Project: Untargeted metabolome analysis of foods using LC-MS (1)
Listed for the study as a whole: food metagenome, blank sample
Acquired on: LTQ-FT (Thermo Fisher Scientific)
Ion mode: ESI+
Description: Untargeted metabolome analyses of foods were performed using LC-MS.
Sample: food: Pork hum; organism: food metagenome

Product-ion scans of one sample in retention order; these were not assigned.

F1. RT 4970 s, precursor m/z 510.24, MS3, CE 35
mz <- c(467.32, 313.37, 215.25, 356.35, 295.48, 385.44, 357.17, 271.40, 425.01, 171.09, 199.20, 361.13, 481.22, 374.40, 213.06, 294.86, 155.23, 492.27, 373.04, 400.16, 339.36, 229.32, 360.02, 201.02, 493.56, 237.49, 321.54, 175.29, 189.11, 225.22, 487.16)
RelativeIntensity <- c(100.0, 57.8, 20.2, 17.6, 15.1, 12.4, 11.3, 9.5, 8.0, 7.8, 6.9, 6.9, 6.4, 6.2, 6.1, 5.8, 5.8, 5.7, 5.5, 4.8, 4.6, 4.5, 4.3, 3.9, 3.8, 3.7, 3.6, 3.5, 3.3, 3.2, 3.1)

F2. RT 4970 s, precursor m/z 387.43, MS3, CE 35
mz <- c(295.44, 213.31, 313.20, 351.31, 187.11, 157.09, 185.14, 131.12, 223.20, 143.09, 158.94, 145.16, 325.43, 369.34, 174.96, 121.05, 263.29, 170.11, 117.02, 199.31, 161.01, 119.09, 181.21, 195.15, 122.94, 211.19, 144.31, 149.12, 247.04, 176.94, 171.02, 235.50, 209.30, 182.99, 192.90, 173.19)
RelativeIntensity <- c(100.0, 84.4, 74.0, 68.2, 65.4, 61.9, 51.3, 43.7, 41.5, 41.2, 36.3, 35.8, 32.9, 29.6, 29.1, 28.8, 26.8, 26.7, 23.7, 23.7, 21.7, 21.4, 20.9, 19.2, 18.2, 17.5, 16.5, 15.6, 15.4, 15.3, 14.8, 14.7, 13.6, 13.5, 12.9, 12.9)

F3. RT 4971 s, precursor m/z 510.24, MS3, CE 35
mz <- c(467.28, 356.36, 313.30, 155.02, 185.14, 295.38, 481.18, 217.01, 338.59, 214.92, 454.77, 387.29, 288.55, 346.08, 468.01, 219.55, 371.49, 411.24, 492.77, 431.07, 158.93, 245.13, 218.26, 163.04, 320.39, 374.06, 239.55, 334.32, 188.87, 236.08, 201.03, 169.11)
RelativeIntensity <- c(100.0, 46.7, 42.7, 23.8, 16.1, 14.7, 12.8, 12.2, 11.1, 11.0, 10.7, 10.4, 9.6, 9.4, 9.1, 8.7, 8.5, 8.0, 6.9, 6.7, 6.4, 6.3, 6.3, 5.8, 5.2, 4.8, 4.1, 4.1, 3.7, 3.6, 3.3, 3.2)

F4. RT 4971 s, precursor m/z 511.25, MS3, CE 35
mz <- c(468.37, 314.40, 313.24, 467.34, 357.57, 360.28, 356.76, 174.06, 385.36, 219.02, 188.21, 254.36, 493.15, 455.33, 295.41, 173.10, 286.38, 191.23, 213.12, 272.39, 296.39, 334.78, 166.12, 400.57, 235.26, 240.28, 212.25, 228.37, 216.34, 214.35, 273.31, 198.23, 369.41, 308.22)
RelativeIntensity <- c(100.0, 67.8, 61.6, 60.9, 37.1, 23.1, 21.2, 13.2, 11.8, 8.6, 8.4, 7.7, 7.4, 7.3, 7.2, 6.0, 5.7, 5.6, 5.6, 5.4, 5.2, 5.0, 4.6, 4.3, 4.2, 4.1, 4.0, 3.9, 3.8, 3.7, 3.2, 3.2, 3.1, 3.0)

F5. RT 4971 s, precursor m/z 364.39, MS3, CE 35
mz <- c(290.34, 188.10, 203.28, 262.29, 114.61, 251.23, 271.54, 130.94, 206.28, 346.43, 173.25, 146.22, 141.27, 278.18, 135.20, 244.10, 128.16, 164.14, 144.86, 178.36, 259.41, 162.85, 110.19, 133.30, 310.30, 122.12, 189.34, 148.08, 177.01, 202.14, 174.02, 150.07)
RelativeIntensity <- c(100.0, 93.3, 90.0, 81.9, 78.2, 65.1, 56.0, 55.3, 54.9, 52.0, 49.3, 44.1, 42.1, 40.8, 38.2, 34.9, 29.0, 28.2, 28.1, 28.1, 25.7, 24.2, 22.2, 19.4, 18.5, 15.1, 14.7, 14.0, 13.9, 13.8, 11.5, 10.3)

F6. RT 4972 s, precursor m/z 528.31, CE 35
mz <- c(511.35, 510.29, 388.40, 387.42, 356.35, 357.13, 313.37, 314.40, 467.38)
RelativeIntensity <- c(100.0, 86.9, 54.1, 28.8, 6.4, 6.1, 5.7, 5.0, 4.6)

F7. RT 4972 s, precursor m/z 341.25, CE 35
mz <- c(323.31, 231.09)
RelativeIntensity <- c(100.0, 3.3)

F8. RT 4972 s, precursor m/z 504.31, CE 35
mz <- c(364.41, 363.32, 486.74, 487.44)
RelativeIntensity <- c(100.0, 16.7, 4.2, 3.6)

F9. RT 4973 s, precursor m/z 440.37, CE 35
mz <- c(381.35, 279.32, 297.21, 283.09, 311.27, 380.42, 269.20, 261.23, 156.98, 255.17, 325.29, 227.12, 209.04, 339.30, 195.11, 346.14, 423.47, 241.08, 327.18, 223.35, 167.18, 335.17, 153.08, 162.99, 398.31, 422.31, 399.57, 181.16, 337.57, 409.15, 177.04, 405.12, 190.90, 141.21, 183.17, 185.19)
RelativeIntensity <- c(100.0, 87.1, 58.2, 50.9, 42.3, 39.9, 37.5, 29.6, 24.0, 22.9, 22.8, 16.4, 15.9, 12.1, 11.8, 11.0, 10.9, 10.0, 9.8, 9.7, 9.0, 8.5, 8.3, 8.1, 7.2, 7.0, 6.5, 6.1, 6.0, 5.9, 5.8, 5.2, 4.9, 4.8, 4.4, 4.2)

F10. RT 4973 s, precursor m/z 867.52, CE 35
mz <- c(668.87, 849.72, 867.83, 832.16, 495.45, 411.65, 726.96, 571.57, 572.49)
RelativeIntensity <- c(100.0, 91.8, 64.7, 53.6, 50.2, 42.8, 28.6, 23.9, 22.0)

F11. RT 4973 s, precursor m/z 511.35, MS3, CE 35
mz <- c(468.33, 314.24, 357.21, 313.29, 285.30, 296.33, 483.31, 295.61, 371.50, 202.43, 388.18, 163.17, 329.31, 482.56, 272.37, 154.94, 162.39)
RelativeIntensity <- c(100.0, 45.5, 40.5, 23.7, 22.0, 15.7, 13.5, 13.2, 11.7, 9.9, 9.3, 9.1, 8.2, 5.3, 5.1, 4.5, 4.4)

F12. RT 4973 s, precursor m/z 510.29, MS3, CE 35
mz <- c(467.41, 295.45, 425.51, 313.35, 331.17, 229.16, 211.05, 356.46, 492.68, 217.02, 285.31, 171.09, 327.18, 402.11, 271.42, 255.28, 357.11, 172.98, 215.14, 258.19, 243.16)
RelativeIntensity <- c(100.0, 37.2, 25.9, 21.0, 17.0, 16.4, 14.5, 13.5, 13.1, 11.6, 9.4, 8.5, 7.9, 7.1, 6.9, 6.2, 4.7, 4.3, 4.3, 3.7, 3.0)

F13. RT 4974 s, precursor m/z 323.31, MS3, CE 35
mz <- c(305.26, 247.24, 149.05, 287.13, 223.33, 196.91, 245.36, 279.41, 135.11, 157.04, 213.08, 249.28, 181.09, 140.79, 267.11, 225.27, 114.90, 154.92, 209.18, 195.34, 281.42, 323.02, 121.29, 295.38, 239.34, 118.97, 170.83, 205.38, 150.92, 107.14, 227.03, 102.80, 183.02, 163.18, 199.05, 179.14)
RelativeIntensity <- c(100.0, 37.2, 22.2, 20.2, 18.5, 18.4, 14.9, 14.6, 12.7, 11.3, 11.1, 10.6, 10.4, 10.1, 9.5, 7.4, 7.4, 6.9, 6.3, 6.3, 5.7, 4.5, 4.4, 4.4, 4.4, 4.3, 4.2, 4.0, 3.8, 3.6, 3.5, 3.4, 3.3, 3.3, 3.3, 3.3)

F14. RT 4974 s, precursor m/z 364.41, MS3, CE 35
mz <- c(135.10, 290.50, 119.02, 111.23, 328.33, 175.33, 151.08, 202.12, 107.09, 150.11, 302.32, 236.22, 229.38, 147.20, 133.17, 173.15, 288.22, 287.16, 130.92, 200.14, 121.04)
RelativeIntensity <- c(100.0, 66.7, 54.2, 53.4, 46.9, 45.3, 42.5, 40.4, 37.1, 32.4, 31.2, 29.8, 28.1, 26.4, 25.9, 24.1, 20.6, 18.9, 17.1, 15.4, 11.0)

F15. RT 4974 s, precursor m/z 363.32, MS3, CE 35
mz <- c(177.24, 122.75, 244.29, 147.03)
RelativeIntensity <- c(100.0, 52.5, 48.6, 21.3)

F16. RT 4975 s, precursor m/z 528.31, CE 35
mz <- c(511.26, 388.33, 510.15, 387.34, 512.04, 295.61, 468.32)
RelativeIntensity <- c(100.0, 68.1, 52.5, 45.5, 5.3, 3.4, 3.3)

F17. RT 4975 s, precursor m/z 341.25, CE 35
mz <- c(323.35, 247.19)
RelativeIntensity <- c(100.0, 4.7)

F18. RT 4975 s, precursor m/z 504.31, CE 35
mz <- c(364.40, 363.29, 487.36)
RelativeIntensity <- c(100.0, 23.5, 12.9)

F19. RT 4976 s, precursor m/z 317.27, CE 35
mz <- c(281.10, 299.36, 191.22, 297.30, 262.85, 276.13)
RelativeIntensity <- c(100.0, 97.2, 35.0, 35.0, 20.9, 14.6)

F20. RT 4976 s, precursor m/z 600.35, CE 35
mz <- c(582.33, 516.39, 564.32, 392.30, 546.37, 383.08)
RelativeIntensity <- c(100.0, 84.7, 37.7, 7.0, 6.9, 6.1)

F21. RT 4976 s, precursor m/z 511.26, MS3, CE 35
mz <- c(468.55, 314.38, 467.90, 357.30, 296.21, 388.24, 313.37, 170.18, 155.01, 262.05, 493.35, 323.19, 213.00, 190.16, 413.77, 358.24, 372.16, 373.33, 165.07, 441.56, 225.98, 257.99, 199.07, 465.13, 173.92, 191.20, 214.04, 231.05, 346.14, 233.51, 405.39, 285.37, 215.47, 183.26, 399.64, 204.22)
RelativeIntensity <- c(100.0, 87.4, 81.6, 81.2, 50.9, 35.8, 23.0, 21.5, 21.2, 19.9, 19.4, 18.5, 17.6, 16.8, 16.4, 13.4, 13.4, 13.4, 12.2, 12.0, 11.7, 11.5, 11.3, 10.2, 9.3, 9.3, 9.2, 9.2, 9.2, 7.9, 7.8, 7.8, 7.5, 6.2, 4.3, 4.2)

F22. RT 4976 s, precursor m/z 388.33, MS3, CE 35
mz <- c(160.04, 146.15, 131.99, 206.23, 326.43, 213.23, 298.29, 344.02, 198.10, 296.40, 171.15, 170.12, 233.00)
RelativeIntensity <- c(100.0, 47.3, 36.9, 31.1, 30.3, 24.6, 24.5, 18.4, 17.2, 15.8, 12.8, 8.8, 7.4)

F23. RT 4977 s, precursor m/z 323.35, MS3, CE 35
mz <- c(305.35, 247.25, 183.04, 245.00, 287.16, 169.04, 149.09, 217.14, 121.13, 239.20, 189.26, 163.12, 267.23, 307.36, 193.98, 128.96, 278.98, 209.06, 253.27, 281.35, 142.94, 205.65, 135.01, 265.23, 195.13, 223.01, 146.75, 123.27, 131.16, 225.18, 140.91, 200.92, 251.44, 227.23, 277.36, 255.47)
RelativeIntensity <- c(100.0, 80.4, 28.6, 27.4, 18.6, 18.3, 16.3, 15.9, 14.1, 11.7, 11.0, 11.0, 9.7, 9.4, 8.8, 8.6, 8.6, 8.0, 7.7, 7.6, 7.3, 7.0, 6.8, 6.4, 6.2, 6.1, 6.0, 6.0, 5.9, 5.7, 4.4, 4.3, 4.1, 3.5, 3.4, 3.1)

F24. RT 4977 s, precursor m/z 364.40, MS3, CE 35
mz <- c(132.03, 272.52, 145.08, 290.37, 163.96, 190.18, 163.07, 171.90, 159.18, 173.09, 121.19, 188.39, 346.30, 178.15, 125.02, 220.00, 289.35, 146.06, 133.61, 233.49, 215.22, 204.20, 161.07, 235.77, 160.24, 108.39, 187.79, 320.02, 261.42, 212.24, 216.03, 174.13, 175.41, 205.13, 305.40, 162.01)
RelativeIntensity <- c(100.0, 73.1, 67.5, 60.1, 52.1, 47.3, 46.8, 31.6, 31.4, 29.0, 29.0, 28.3, 28.0, 27.3, 26.9, 24.1, 23.5, 21.6, 21.4, 21.1, 20.8, 17.8, 16.3, 14.9, 14.7, 14.7, 14.5, 14.4, 14.2, 14.0, 13.6, 13.4, 13.0, 11.7, 10.5, 10.4)

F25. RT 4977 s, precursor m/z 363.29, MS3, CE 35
mz <- c(160.97, 151.09, 286.90, 133.16, 177.11, 305.61, 345.34, 118.94, 149.02, 165.01, 162.95, 173.04, 171.09, 307.46, 283.38, 187.01, 289.08, 261.00, 121.09, 302.38, 175.23)
RelativeIntensity <- c(100.0, 61.7, 57.7, 53.3, 50.8, 45.3, 36.0, 35.9, 35.9, 33.7, 32.3, 30.4, 29.1, 28.7, 27.2, 21.1, 14.8, 13.1, 12.6, 10.8, 7.6)

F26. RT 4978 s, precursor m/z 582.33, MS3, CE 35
mz <- c(516.34, 546.43, 564.27, 197.35, 438.53)
RelativeIntensity <- c(100.0, 7.8, 6.0, 5.2, 3.3)

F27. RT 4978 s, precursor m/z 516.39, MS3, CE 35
mz <- c(276.14, 498.56, 219.99, 362.20, 414.61)
RelativeIntensity <- c(100.0, 66.5, 48.7, 19.5, 7.0)

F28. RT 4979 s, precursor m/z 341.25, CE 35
mz <- c(323.34, 247.21, 305.23)
RelativeIntensity <- c(100.0, 5.2, 4.0)

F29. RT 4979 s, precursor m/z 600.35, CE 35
mz <- c(582.41, 516.41, 563.98, 564.67, 592.32, 546.72)
RelativeIntensity <- c(100.0, 58.4, 45.1, 9.2, 5.0, 4.2)

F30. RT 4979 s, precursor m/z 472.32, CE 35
mz <- c(454.30, 425.40, 437.10, 341.31, 136.73, 157.24, 317.53, 423.20)
RelativeIntensity <- c(100.0, 15.0, 13.2, 8.5, 7.8, 7.8, 7.6, 3.5)
